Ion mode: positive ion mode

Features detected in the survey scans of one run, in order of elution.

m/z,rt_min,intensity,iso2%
314.973,1.45,1.3e1,-
433.956,1.45,1.0e1,-
431.956,1.45,1.7e1,-
113.021,1.45,1.3e1,-
148.059,1.47,3.3e1,-
247.042,1.47,1.9e1,-
145.933,1.47,1.1e1,-
191.018,1.47,1.0e1,-
329.938,1.49,1.5e1,-
320.149,1.50,2.0e1,-
113.025,1.51,4.2e1,-
143.958,1.51,1.7e1,-
170.022,1.51,1.1e1,-
116.069,1.51,1.0e1,-
264.963,1.51,1.3e1,-
244.991,1.52,1.7e1,-
464.985,1.52,1.6e1,-
143.033,1.53,3.5e1,-
222.062,1.53,3.1e1,-
128.952,1.53,2.2e1,-
461.971,1.53,2.0e1,-
407.026,1.53,1.5e1,-
415.969,1.54,1.1e1,-
588.056,1.54,9.8e0,-
450.979,1.55,4.4e1,-
141.018,1.55,4.4e1,-
125.024,1.55,3.9e1,-
391.970,1.55,2.3e1,-
148.062,1.55,2.1e1,-
365.111,1.55,1.6e1,-
289.979,1.55,1.6e1,-
140.004,1.55,1.5e1,-
664.116,1.56,4.4e1,-
409.024,1.56,2.6e1,-
395.985,1.56,1.4e1,-
542.068,1.56,3.0e1,-
261.057,1.56,2.2e1,-
454.998,1.56,1.3e1,-
589.084,1.56,1.1e1,-
433.973,1.56,1.0e1,-
201.959,1.57,3.9e1,-
442.973,1.57,2.8e1,-
452.983,1.57,2.7e1,-
524.051,1.57,2.4e1,-
287.974,1.57,2.1e1,-
277.034,1.57,1.6e1,-
683.918,1.57,1.6e1,-
436.984,1.57,1.1e1,-
157.016,1.58,5.0e1,-
147.031,1.58,3.2e1,-
111.010,1.59,5.0e1,-
230.991,1.59,4.7e1,-
123.052,1.59,2.6e1,-
435.974,1.59,1.9e1,-
263.956,1.60,3.5e1,-
248.039,1.60,1.9e1,-
365.111,1.60,1.6e1,-
113.963,1.62,3.2e1,-
336.949,1.62,1.0e1,-
229.158,1.64,2.8e1,-
143.955,1.64,2.1e1,-
148.058,1.64,1.2e1,-
338.097,1.66,1.6e1,-
117.936,1.66,1.4e1,-
158.962,1.67,4.7e1,-
247.043,1.67,1.6e1,-
143.959,1.70,2.3e1,-
128.955,1.71,3.3e1,-
261.059,1.71,2.5e1,-
135.947,1.71,1.2e1,-
211.966,1.73,2.3e1,-
348.074,1.73,2.7e1,-
544.144,1.73,2.3e1,-
130.971,1.74,3.4e1,-
568.141,1.74,1.5e1,-
673.184,1.75,3.5e1,-
256.132,1.77,3.2e1,-
186.957,1.77,2.1e1,-
127.040,1.77,1.6e1,-
115.038,1.77,1.2e1,-
158.965,1.79,4.8e1,-
160.111,1.79,1.9e1,-
143.038,1.79,1.0e1,-
121.065,1.80,4.2e1,-
696.077,1.81,3.9e1,-
538.129,1.81,3.8e1,-
538.136,1.82,2.3e1,-
172.063,1.82,1.4e1,-
794.055,1.82,1.1e1,-
386.095,1.82,9.7e0,-
313.572,1.83,2.0e1,-
360.147,1.83,1.8e1,-
816.279,1.83,1.6e1,-
688.111,1.83,1.3e1,-
245.072,1.86,2.4e1,-
387.991,1.86,1.8e1,-
148.050,1.88,1.4e1,-
113.965,1.89,3.8e1,-
666.067,1.89,5.2e1,-
119.050,1.89,4.7e1,-
